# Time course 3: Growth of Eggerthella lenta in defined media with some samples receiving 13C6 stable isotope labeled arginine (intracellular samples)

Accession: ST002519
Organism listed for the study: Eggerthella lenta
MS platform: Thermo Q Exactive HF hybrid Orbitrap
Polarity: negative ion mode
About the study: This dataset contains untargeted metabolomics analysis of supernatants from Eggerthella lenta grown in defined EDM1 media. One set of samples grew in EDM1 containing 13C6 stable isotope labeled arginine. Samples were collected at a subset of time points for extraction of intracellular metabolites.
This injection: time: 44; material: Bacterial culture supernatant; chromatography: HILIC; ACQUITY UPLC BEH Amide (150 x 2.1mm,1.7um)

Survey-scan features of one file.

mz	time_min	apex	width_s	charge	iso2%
79.9562	1.11	3.7e4	5	-	-
131.0714	1.11	3.6e4	8	-	-
88.0041	1.11	3.6e4	60	-	-
150.0561	1.11	3.5e4	4	-	-
165.0558	1.11	3.2e4	7	-	-
150.0019	1.11	2.2e4	6	-	-
129.0558	1.12	1.8e5	9	-	-
254.8914	1.12	1.7e5	2	-	-
130.0510	1.12	1.7e5	8	-	-
118.0510	1.12	1.7e5	26	-	-
237.8864	1.12	1.3e5	8	-	-
210.0596	1.12	1.3e5	8	1	-
156.0126	1.12	1.3e5	10	-	-
288.8839	1.12	1.3e5	2	-	-
401.8855	1.12	1.3e5	2	-	-
220.8144	1.12	1.2e5	2	-	-
218.8174	1.12	1.2e5	2	-	-
281.1428	1.12	9.9e4	2	-	-
183.8484	1.12	9.0e4	2	-	-
186.9037	1.12	8.8e4	2	-	-
237.1168	1.12	7.6e4	2	-	-
212.8644	1.12	6.8e4	3	-	-
261.8647	1.12	6.7e4	2	-	-
102.9336	1.12	5.0e4	8	-	-
158.9912	1.12	4.0e4	4	-	-
159.0857	1.12	3.5e4	10	-	-
185.8453	1.12	3.4e4	3	-	-
141.0306	1.12	3.3e4	11	-	-
233.1547	1.12	2.6e4	11	-	-
112.0406	1.12	2.2e4	7	-	-
165.0751	1.12	1.8e4	14	-	-
89.0245	1.13	1.7e5	6	-	-
98.0248	1.13	1.3e5	8	-	-
87.0088	1.13	1.3e5	12	-	-
213.9640	1.13	1.1e5	2	-	-
112.6481	1.13	9.2e4	4	-	-
293.0046	1.13	7.6e4	2	-	-
212.9110	1.13	7.2e4	5	-	-
273.8274	1.13	6.8e4	4	-	-
225.0172	1.13	6.4e4	2	-	-
